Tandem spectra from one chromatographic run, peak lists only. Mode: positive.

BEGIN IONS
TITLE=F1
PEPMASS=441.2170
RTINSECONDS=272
118.0705 9
119.0848 5
123.0420 8
130.0699 9
137.0913 9
169.0853 8
173.1548 9
200.8773 7
239.1282 9
261.1006 6
271.1593 7
286.2939 9
295.2332 8
322.0787 8
327.2178 9
369.1593 6
384.7394 8
387.1559 6
390.1656 6
419.3239 7
421.2662 7
424.2414 7
438.2319 7
438.9822 7
439.1866 6
439.2172 13
439.2851 7
441.2105 100
END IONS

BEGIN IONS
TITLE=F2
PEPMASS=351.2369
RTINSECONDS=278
82.9001 32
135.0538 28
163.1951 32
179.1857 28
197.0506 40
199.1460 43
205.1167 26
206.9336 24
217.0878 20
233.0667 22
239.0942 35
251.1215 34
265.1134 28
284.2632 38
286.9980 25
288.2267 37
291.1502 32
292.1019 42
293.1779 54
307.1810 39
314.1763 31
315.2285 28
323.2191 27
333.1925 12
345.3599 20
348.0580 20
349.1920 100
349.2770 33
END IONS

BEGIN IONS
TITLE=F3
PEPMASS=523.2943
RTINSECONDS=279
111.0455 41
131.0432 41
184.0702 51
195.1191 45
199.0702 46
223.1085 57
227.1041 41
251.1625 47
285.1767 38
287.1700 68
333.1707 43
337.1096 41
349.2063 54
384.0291 51
389.1965 46
419.2014 49
431.1357 58
448.2634 38
452.1698 45
475.1809 44
475.6649 44
503.2960 39
504.2235 46
504.2682 46
520.2963 79
521.1455 46
521.2935 100
521.3476 92
END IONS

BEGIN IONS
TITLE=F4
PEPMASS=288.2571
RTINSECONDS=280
110.0618 28
133.0259 22
135.0468 33
169.1524 51
200.8516 34
201.1253 33
222.2321 31
223.2243 38
227.2089 28
233.1819 27
234.2226 42
237.7387 36
252.2331 100
253.2357 33
254.8378 32
259.1292 38
269.0425 29
270.1765 28
270.7428 15
285.9635 29
286.1284 34
286.2699 32
END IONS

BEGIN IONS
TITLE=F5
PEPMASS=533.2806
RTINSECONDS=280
147.0838 71
179.0710 52
187.0715 61
187.2403 73
192.0892 65
239.1002 50
255.1016 65
267.1490 59
275.0996 48
288.9162 65
298.3119 76
318.1752 80
355.0999 50
362.2013 82
373.2351 58
377.1869 85
379.2112 48
401.2229 53
401.2588 50
419.2418 100
451.2557 48
456.0163 86
477.2112 59
501.5673 62
517.2583 52
519.8055 50
531.2993 62
533.2830 61
END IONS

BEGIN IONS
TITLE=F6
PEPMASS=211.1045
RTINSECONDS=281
119.0782 34
121.0650 100
121.0979 29
133.0626 33
136.0804 25
149.0558 33
149.1452 32
151.1132 40
163.0755 28
165.0282 16
170.8210 21
175.1481 54
177.0498 29
192.1472 29
193.1444 35
205.0224 41
209.0720 24
209.1181 46
209.1440 26
END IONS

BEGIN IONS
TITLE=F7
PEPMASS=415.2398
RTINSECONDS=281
131.0429 69
150.0018 59
182.1226 66
187.9707 62
189.1076 87
189.1596 62
191.0614 54
195.0576 52
209.1178 66
228.1306 52
249.1786 74
260.1456 56
263.0945 59
286.0540 51
331.3560 48
360.2300 56
364.1884 77
377.2599 100
381.2367 85
385.1680 54
393.9360 82
397.2258 49
399.2116 67
399.2394 61
409.4289 49
413.2153 54
413.2720 90
413.3341 51
END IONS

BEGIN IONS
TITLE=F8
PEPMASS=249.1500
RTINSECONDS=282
114.9529 73
136.0593 71
147.1198 76
147.1753 26
155.0159 48
190.1107 81
191.1385 55
195.0687 89
231.0832 73
232.0645 55
233.1452 79
238.1406 100
241.0737 69
END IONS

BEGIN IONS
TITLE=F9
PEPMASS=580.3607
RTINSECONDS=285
109.1408 25
120.0314 25
187.1123 29
199.0644 38
218.9538 26
235.1464 36
265.1067 27
267.1197 27
267.1588 29
297.8376 27
335.2480 27
351.2118 25
364.2230 33
367.1042 27
381.1827 28
409.2159 26
423.1468 25
428.7128 26
454.1904 31
463.2790 28
496.3166 30
524.3806 25
552.1260 28
562.3214 28
577.2631 26
577.3476 74
578.4114 26
580.3545 100
END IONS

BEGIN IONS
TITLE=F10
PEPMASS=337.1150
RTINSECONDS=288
87.0109 43
105.0706 40
117.0711 42
156.0611 42
161.0863 22
167.0672 52
179.1109 43
194.1914 36
211.0914 43
245.1081 58
261.7438 56
276.2032 36
276.7427 36
277.2131 55
278.1882 46
301.1823 43
334.9019 36
335.0804 43
335.1824 24
335.2250 100
END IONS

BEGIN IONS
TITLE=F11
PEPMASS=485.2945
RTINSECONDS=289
183.0884 65
197.1258 79
207.1024 69
211.0682 62
236.1333 52
244.1151 74
253.0615 51
255.0952 53
332.1611 57
337.0909 57
337.1165 52
341.1851 57
347.6975 78
368.1498 62
385.1567 49
387.2062 61
410.2312 61
413.7823 49
429.2940 51
451.1668 49
460.1227 66
465.8186 68
473.1587 61
478.0245 53
482.3247 62
483.2726 100
483.3133 61
483.5714 57
END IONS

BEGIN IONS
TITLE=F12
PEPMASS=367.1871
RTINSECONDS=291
107.0815 3
165.0869 12
205.1562 9
215.0920 10
227.1607 14
231.1347 10
236.1331 12
243.1022 7
259.0009 7
269.1990 7
271.1750 10
283.1966 9
307.1421 11
309.1721 12
312.2384 10
322.8929 14
326.2313 12
327.1126 4
332.2081 11
332.2589 14
342.0384 11
348.7744 6
365.1333 100
365.1872 12
365.1947 9
365.3138 7
END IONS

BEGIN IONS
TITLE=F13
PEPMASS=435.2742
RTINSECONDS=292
163.1008 16
166.9462 13
183.1018 18
199.1457 13
203.1059 13
209.0834 17
233.0694 17
262.1109 13
274.8947 20
285.1057 15
301.0958 14
319.1059 13
322.1281 15
327.1811 17
333.1629 15
339.1879 15
365.1272 16
392.1408 20
392.1842 16
393.1584 17
415.6913 19
417.2551 19
419.2741 15
432.1978 15
433.1666 20
433.2489 40
433.2992 21
435.2737 100
END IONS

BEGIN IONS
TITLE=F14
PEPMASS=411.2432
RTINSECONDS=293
133.0970 72
135.1000 45
149.0989 48
164.9771 81
172.0249 40
189.1215 63
195.1523 81
199.1317 72
222.0749 51
239.0139 64
247.0876 58
256.1102 79
258.1913 67
337.6648 72
355.0847 67
369.1166 57
370.1689 40
375.2526 52
386.2042 45
392.2356 57
393.2098 51
393.2414 43
395.2253 57
396.1874 51
397.2221 51
408.2139 51
409.2277 51
409.2573 100
END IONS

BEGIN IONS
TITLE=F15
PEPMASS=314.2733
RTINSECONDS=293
149.0566 100
150.0580 31
169.0876 33
182.8918 32
193.0587 41
216.7504 37
219.0833 46
238.1070 29
249.0658 33
251.1969 20
273.1355 28
273.2408 53
275.1292 23
278.2479 35
292.0811 32
293.2798 17
312.1612 49
END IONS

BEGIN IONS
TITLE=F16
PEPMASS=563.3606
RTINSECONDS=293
135.0167 34
166.0807 30
207.0966 41
215.0279 47
230.1253 36
245.0738 31
250.1654 34
269.0979 45
279.1484 39
280.0803 36
290.9054 39
335.1809 34
337.0995 30
339.1880 35
341.1042 35
341.2108 30
356.9212 41
363.2246 45
364.1318 40
393.1901 41
427.2139 30
432.1566 48
462.6708 30
527.2147 30
527.3243 32
528.3715 31
561.2726 33
561.3264 100
END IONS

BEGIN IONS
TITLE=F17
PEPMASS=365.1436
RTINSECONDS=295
77.9878 100
123.0330 73
155.1053 73
164.0172 57
188.1510 60
191.1772 45
195.1328 55
197.8475 10
226.0852 68
293.8459 22
295.1096 73
300.8956 45
305.1642 58
309.2738 42
324.1927 68
328.2406 63
332.1829 30
347.1855 40
349.1799 63
362.8909 72
363.0502 53
363.1730 63
363.2128 80
END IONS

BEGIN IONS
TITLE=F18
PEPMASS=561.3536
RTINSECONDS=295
108.0891 43
143.1016 41
191.1084 48
243.1706 41
245.1361 42
277.0805 43
282.1694 38
298.7967 45
337.1241 48
338.0929 35
351.2285 35
383.2372 37
391.1839 42
403.2307 53
418.1909 38
428.2184 53
431.2427 37
432.2891 42
435.2696 39
441.2299 45
487.2287 50
501.2507 44
506.3391 41
522.3361 39
540.6069 56
544.3619 37
550.1494 64
559.3146 100
END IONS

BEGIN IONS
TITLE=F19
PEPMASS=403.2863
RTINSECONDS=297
124.9944 11
146.0402 13
171.0965 12
177.0839 9
178.0759 11
178.8443 12
184.0778 13
188.9981 9
193.1165 9
213.1521 9
226.2161 100
227.2140 23
228.2184 11
233.0843 11
247.1061 11
257.0919 11
270.2428 33
270.2710 10
271.1290 11
271.2673 11
274.1162 12
287.0816 17
289.1390 17
293.1714 10
303.2163 10
351.1907 9
384.1997 11
387.1822 10
END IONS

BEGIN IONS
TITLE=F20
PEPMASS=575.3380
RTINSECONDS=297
243.2168 64
263.1234 58
269.1498 70
291.1834 70
295.1365 60
319.1483 70
336.1118 76
337.1306 63
349.1682 73
355.2193 61
364.2187 61
379.1254 67
403.2285 58
416.1861 67
418.2066 60
422.0210 90
429.1120 60
432.2098 78
435.2399 72
457.5257 61
478.2805 60
519.3076 100
539.1447 64
548.2176 60
572.1758 69
572.3472 67
573.2284 66
573.3501 75
END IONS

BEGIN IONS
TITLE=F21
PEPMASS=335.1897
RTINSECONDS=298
112.8542 78
134.9356 54
137.0524 92
164.1521 37
167.0669 85
167.1004 63
189.0856 59
196.1208 66
202.0123 88
211.2415 25
221.0524 58
225.1222 85
233.2241 54
235.1277 78
237.9163 34
237.9931 75
250.1975 100
257.0695 42
260.1615 85
261.9656 78
273.1746 54
293.1737 47
299.1335 49
316.2746 49
319.1945 53
333.1589 41
333.2003 76
333.2425 61
END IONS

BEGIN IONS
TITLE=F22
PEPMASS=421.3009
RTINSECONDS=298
121.1022 35
135.1138 48
158.1267 55
201.0237 41
223.1558 41
262.1078 40
263.1205 55
265.2039 52
267.1490 52
283.0561 37
305.0738 38
305.1259 44
307.1527 32
323.0648 32
339.1734 44
342.2484 43
355.1673 40
361.7997 21
363.1108 27
363.1905 48
365.2227 33
373.2311 44
407.6592 48
419.1981 37
419.2322 61
419.2684 100
419.3517 40
419.4577 52
END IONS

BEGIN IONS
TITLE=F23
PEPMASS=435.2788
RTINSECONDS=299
114.0989 33
158.1067 27
207.0880 39
209.0748 47
225.1135 44
231.1288 41
245.1891 48
254.1265 59
277.1865 40
281.0204 36
281.1272 28
297.0755 36
302.2367 35
305.0286 42
342.1085 47
351.1762 54
361.1337 34
375.2063 30
377.3994 45
379.2072 43
397.2221 44
415.2249 33
418.2395 32
421.2042 51
425.2210 43
427.1934 46
432.2477 36
433.2542 100
END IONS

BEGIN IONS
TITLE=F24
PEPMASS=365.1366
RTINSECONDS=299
125.9890 19
151.0520 11
165.9653 14
173.1204 15
181.0580 9
195.0911 18
217.1931 9
220.1245 6
249.1317 11
251.1212 11
295.0275 8
303.1231 10
306.6750 7
307.1562 9
322.1425 11
323.0755 9
336.7292 6
347.1855 9
357.6510 10
358.2159 7
363.1184 8
363.1677 13
363.2058 9
365.1347 100
END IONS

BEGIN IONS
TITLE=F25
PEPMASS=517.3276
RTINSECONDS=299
112.9982 70
163.0729 66
195.0994 62
199.1823 77
209.1151 58
210.0804 69
237.0977 64
261.1741 57
273.0763 62
275.1292 64
277.1202 55
278.1483 66
281.1672 61
291.0480 61
305.1468 58
309.2143 57
311.1081 70
320.3338 55
363.1943 57
366.2580 74
404.2425 65
420.2081 73
479.2393 65
482.3073 55
496.3431 58
507.2442 78
515.2560 100
515.2911 81
END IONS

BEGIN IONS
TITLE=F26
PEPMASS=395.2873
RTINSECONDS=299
121.0606 28
147.0789 34
147.1175 36
147.9540 30
155.1078 27
161.1284 42
185.1138 29
189.1023 33
201.1676 27
215.1447 31
219.1040 29
249.1537 32
253.1818 32
293.2252 27
301.1304 29
315.2458 38
319.2056 35
331.2186 36
339.1514 40
341.1924 37
359.1545 28
361.2510 29
375.1793 37
377.2099 30
377.2439 35
378.2699 35
393.2006 33
393.2409 100
END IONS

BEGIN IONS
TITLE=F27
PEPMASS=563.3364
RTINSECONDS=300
107.0527 22
215.1240 29
227.1306 23
229.0845 35
245.1109 23
269.1564 29
277.0504 31
279.1514 24
317.2205 22
319.1803 24
335.1784 29
335.2184 24
337.1453 25
371.1610 24
372.1971 23
373.2307 23
438.3474 27
503.2619 27
518.8749 23
519.7866 24
527.3375 28
529.3459 23
543.9666 31
560.3306 25
560.3636 25
561.3413 100
561.4478 23
563.3420 77
END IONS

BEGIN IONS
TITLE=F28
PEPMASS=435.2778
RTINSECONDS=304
111.0748 40
123.0396 45
153.0942 48
155.9767 36
202.0466 52
207.1311 40
211.2621 54
227.1369 37
238.0304 46
243.1303 47
277.1805 49
286.1891 38
302.2161 38
321.7998 35
335.1866 38
336.1837 40
346.2035 36
359.1396 53
364.9224 57
366.1591 63
380.1266 38
384.7350 45
396.1004 37
414.1875 40
417.2545 41
418.2196 39
418.2806 40
433.2539 100
END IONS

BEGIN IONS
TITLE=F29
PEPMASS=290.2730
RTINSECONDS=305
93.0687 6
106.0849 13
111.1166 6
151.1180 6
167.0645 5
175.1453 5
181.0927 5
189.1296 7
208.2352 6
216.9584 6
217.1461 5
218.1533 5
219.2129 7
231.0742 7
239.7560 6
240.1136 7
242.2371 5
254.2439 15
261.0936 8
261.1193 8
270.2810 5
272.1461 7
272.2553 37
273.2581 8
273.2899 5
274.2780 6
288.2160 6
288.2879 100
END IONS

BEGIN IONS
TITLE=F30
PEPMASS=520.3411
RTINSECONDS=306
99.0708 74
161.1367 79
168.0177 89
205.1106 84
209.0661 77
210.1582 72
228.1247 100
235.1310 65
263.1269 88
267.1521 74
267.2106 70
280.0402 75
287.0481 88
309.1686 72
333.1701 91
343.6526 65
351.2394 74
371.1306 67
399.2595 84
437.1441 75
458.7743 91
459.2093 74
459.2562 81
489.1810 75
499.2605 68
503.3514 67
505.2690 67
518.2998 67
END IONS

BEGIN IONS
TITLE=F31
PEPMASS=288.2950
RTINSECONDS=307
87.0331 32
94.9538 48
106.0854 100
108.0889 40
124.0948 39
127.0724 34
129.0749 42
129.1111 33
133.1773 39
142.1506 42
175.1162 48
181.0792 44
182.1602 37
187.1502 33
213.0737 49
215.9831 41
219.8468 47
221.9441 37
229.0905 54
239.0875 35
246.9935 43
254.2467 34
255.2570 34
270.2219 40
270.3397 54
272.2707 43
280.9333 68
286.2896 33
END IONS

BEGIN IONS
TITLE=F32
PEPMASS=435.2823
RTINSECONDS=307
90.8774 50
110.1034 39
183.1016 37
189.9789 35
190.0009 35
206.9990 48
219.1361 34
231.1678 50
249.1723 38
251.1177 36
287.1322 35
293.1805 35
314.0803 39
321.2354 38
333.1941 71
335.1783 43
350.6985 53
365.1994 40
373.2691 44
381.2055 49
389.2293 36
402.3074 35
405.1429 37
417.2665 41
422.1601 47
429.5162 37
433.1824 38
433.2553 100
END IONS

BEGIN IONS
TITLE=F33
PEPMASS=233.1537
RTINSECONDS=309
107.0446 36
108.0498 56
115.0086 23
131.9949 20
135.0493 41
177.0101 41
184.0403 8
190.1631 25
192.9529 37
204.1058 39
215.1214 40
222.9359 30
231.0997 45
231.1712 26
233.1507 100
END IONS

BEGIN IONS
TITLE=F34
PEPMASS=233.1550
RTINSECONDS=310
91.0674 96
135.0468 94
158.9663 63
173.9700 62
175.1072 100
193.0864 58
205.0082 79
231.1380 73
END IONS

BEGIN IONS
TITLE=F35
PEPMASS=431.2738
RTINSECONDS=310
119.0804 70
143.0826 70
145.0919 61
154.0981 91
190.1055 59
193.0726 50
193.1638 58
227.1259 80
233.1455 85
291.1670 71
315.0234 65
316.3000 53
329.1717 64
345.2155 56
362.9214 74
365.1353 53
369.0747 100
375.2065 62
377.7631 89
389.1553 67
399.1883 59
411.2559 53
413.2604 59
414.2158 85
414.2442 68
429.1952 59
429.2542 58
429.2859 58
END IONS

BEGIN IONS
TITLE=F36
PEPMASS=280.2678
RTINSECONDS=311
96.0844 69
99.0094 90
102.9070 41
111.0810 60
112.1007 100
122.0568 72
161.0231 52
167.1057 67
195.0632 48
215.1417 52
215.9745 57
220.8012 21
237.1068 55
248.2339 62
250.2324 88
250.2543 67
251.2554 72
258.0984 59
262.2365 71
262.2591 48
263.1559 53
264.1870 60
265.2135 52
278.1700 79
278.2545 72
END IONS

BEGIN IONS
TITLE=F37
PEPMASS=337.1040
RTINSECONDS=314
123.9995 9
126.0492 12
135.0512 9
165.0894 13
176.1661 10
178.0866 11
182.0984 14
213.2219 9
221.0762 9
242.2029 9
252.0996 15
258.8534 12
267.1487 11
280.2199 11
299.1784 10
301.1612 13
308.0810 13
314.8533 10
316.2747 10
318.1322 12
319.1874 16
321.2711 13
326.8893 10
334.2862 9
335.0764 12
335.1456 12
335.1981 19
337.1017 100
END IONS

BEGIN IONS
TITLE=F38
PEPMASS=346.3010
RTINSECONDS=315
106.9786 29
135.8320 17
161.0888 19
165.0768 28
197.1453 19
211.0855 22
211.1492 27
226.2198 25
227.1977 100
228.0526 23
228.1966 18
263.1173 25
268.1258 31
281.1839 25
284.1186 29
295.1232 22
307.1981 18
309.0918 19
310.9913 13
311.1492 18
316.1193 31
327.1380 20
327.2064 18
341.7000 20
343.1953 16
END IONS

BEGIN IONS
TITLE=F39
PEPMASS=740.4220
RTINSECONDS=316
161.1317 21
226.9598 19
241.0769 16
254.1518 16
290.1827 16
335.0840 19
344.9453 17
362.1784 17
372.2051 29
425.1922 18
426.2189 24
445.1330 22
461.2248 18
467.2544 17
481.2718 17
492.2543 17
497.3191 21
544.8216 21
624.2380 18
627.3101 18
684.2761 18
688.2021 17
703.4065 16
719.3588 19
737.3262 17
737.4667 22
738.3859 20
740.4160 100
END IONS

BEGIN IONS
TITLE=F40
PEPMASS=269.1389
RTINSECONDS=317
75.9639 37
109.0969 42
114.0990 37
139.0756 36
181.0046 30
229.2115 100
234.1953 46
254.2426 65
264.0514 48
267.1623 58
269.1370 97
END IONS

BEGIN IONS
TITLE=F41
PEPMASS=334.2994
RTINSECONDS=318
115.9924 11
120.9838 26
125.0924 23
138.0679 21
167.9351 23
178.9882 16
180.8891 17
182.9320 14
213.1406 18
234.1431 30
237.1035 19
237.1495 18
244.1054 24
247.3002 18
269.1259 24
276.3055 15
281.0869 13
283.8567 13
298.2714 22
299.2610 11
301.1439 17
305.0352 13
305.1778 14
316.2808 100
317.2855 42
319.2835 16
324.0024 20
332.1245 10
END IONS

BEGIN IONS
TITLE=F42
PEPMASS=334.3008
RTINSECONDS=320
135.0673 39
149.0501 41
162.0930 38
191.0558 32
207.0590 58
207.0934 24
213.9548 26
247.0622 46
255.2123 39
268.2394 32
268.7090 40
277.1761 39
279.2263 48
284.1450 19
285.1692 37
291.2037 48
293.7703 27
301.2059 62
304.2395 52
314.8602 43
316.2812 100
317.2877 30
317.3160 16
318.2811 30
332.2040 31
332.3138 66
END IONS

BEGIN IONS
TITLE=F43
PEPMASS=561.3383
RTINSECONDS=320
105.0684 31
107.0836 34
123.0416 44
138.9392 31
165.0969 32
213.1180 42
227.1223 86
245.1351 38
249.1062 33
277.1728 33
288.1752 42
335.1948 33
356.2083 51
365.8766 34
373.2254 74
383.1964 54
387.2373 100
401.2165 39
415.2260 52
416.2643 31
505.3131 35
525.3086 73
527.2975 36
543.3190 67
544.3122 55
559.3199 32
559.3602 42
561.3378 44
END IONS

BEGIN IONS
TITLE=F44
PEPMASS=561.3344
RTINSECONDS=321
123.1102 28
125.0959 35
145.0966 25
154.0931 24
157.0996 24
205.0679 32
213.1169 29
217.1549 26
245.1734 31
266.1283 27
291.2007 28
319.1841 27
355.2190 88
369.2282 49
373.2201 59
383.2124 45
386.2197 28
401.2125 31
423.2326 28
447.2771 31
454.7969 34
505.3138 28
523.3506 28
525.3013 62
526.3043 49
543.3123 100
558.6268 27
559.3196 28
END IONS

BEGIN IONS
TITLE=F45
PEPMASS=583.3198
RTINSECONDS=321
125.0590 67
125.0991 86
145.0294 88
195.0993 62
214.1153 64
236.0659 78
253.1469 62
277.2096 79
281.1404 62
330.9287 78
336.1413 62
381.2058 71
383.1864 100
389.2374 67
415.1314 64
422.2422 83
427.2014 83
466.2308 88
498.2560 88
529.2180 85
556.1550 64
562.3540 76
567.2593 72
569.2805 71
569.3470 67
580.2458 76
581.3181 78
581.3779 72
END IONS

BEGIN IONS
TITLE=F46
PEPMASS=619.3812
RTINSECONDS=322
111.0789 33
162.0957 35
188.1591 39
205.0468 42
235.0852 31
241.1387 30
261.1064 41
285.9868 30
291.1124 43
304.2781 34
308.2000 33
333.1774 43
337.1273 33
365.1473 32
374.1544 29
379.0986 31
380.2232 35
395.2370 33
413.2398 52
432.2779 48
436.1834 30
441.2361 34
467.2585 30
580.2986 32
587.8458 35
601.3785 36
616.0200 39
617.3743 100
END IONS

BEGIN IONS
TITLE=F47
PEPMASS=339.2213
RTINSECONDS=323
165.0895 9
179.8280 10
201.0292 5
213.1087 10
222.9179 4
223.1260 9
223.1973 4
244.1553 14
252.9822 3
253.1089 8
261.1836 9
267.2725 11
268.2756 4
268.9868 9
280.2334 9
287.9863 7
295.1300 5
295.1539 10
301.1648 9
311.0894 7
316.6608 9
322.2173 9
323.2292 13
336.2179 4
337.1030 100
337.1985 9
337.2242 9
339.2166 9
END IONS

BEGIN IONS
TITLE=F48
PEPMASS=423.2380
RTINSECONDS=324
119.0845 50
123.0792 59
143.0848 54
174.8714 71
180.8570 47
209.1092 54
225.1253 61
231.1286 56
240.9501 53
242.0760 63
248.1147 100
251.0137 67
284.1284 57
301.1129 66
309.2000 73
312.1117 59
329.1857 61
331.2002 49
353.1593 67
360.6986 64
380.0562 71
381.2289 57
386.2391 51
400.7163 66
407.2530 63
420.2404 51
421.2216 71
421.2910 76
END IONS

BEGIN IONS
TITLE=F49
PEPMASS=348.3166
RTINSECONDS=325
105.0747 52
106.8593 37
132.0451 34
159.0717 49
207.0966 52
233.0785 38
234.0854 51
251.1211 21
253.1501 52
263.1237 49
268.1388 30
277.2627 37
289.1089 35
294.2895 38
296.1670 27
300.9508 14
302.1467 32
305.1746 48
306.9295 44
312.2892 74
312.3159 22
313.2945 32
328.8213 54
329.1931 35
330.2979 100
330.8962 18
331.3064 46
334.9710 23
END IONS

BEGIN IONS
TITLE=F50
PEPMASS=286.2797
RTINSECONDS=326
125.1370 21
142.8588 24
149.0916 10
149.1305 24
152.1180 26
171.0186 20
216.1998 29
217.0992 23
238.0763 31
252.7260 24
261.0776 27
265.2719 36
268.2641 100
268.8661 12
284.2910 42
END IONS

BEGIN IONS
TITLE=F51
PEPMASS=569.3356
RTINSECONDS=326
123.0418 19
125.0969 21
169.8597 22
205.1249 18
241.0058 25
263.1625 22
274.1726 23
291.1906 23
321.1857 22
339.8224 16
356.2032 16
365.1731 21
391.1758 29
397.2339 17
419.9428 19
437.8020 16
479.8102 25
494.6019 21
518.1956 16
533.5218 20
548.3907 21
556.3242 25
558.7021 22
566.2927 18
567.3113 20
567.3589 22
567.3940 22
569.3331 100
END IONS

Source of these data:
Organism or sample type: Homo sapiens
Instrument: maXis
Study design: Skin swabs from many body sites of two healthy volunteers were analysed by LC-MS/MS to map the molecular composition of the skin surface in 3D. Beauty products used by the subjects and blanks are also included.
Extract: ethanol-water (1:1)
Material: skin swab
Method: electrospray ionization (positive), C18 reverse phase, maXis Impact
Clinical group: healthy
Data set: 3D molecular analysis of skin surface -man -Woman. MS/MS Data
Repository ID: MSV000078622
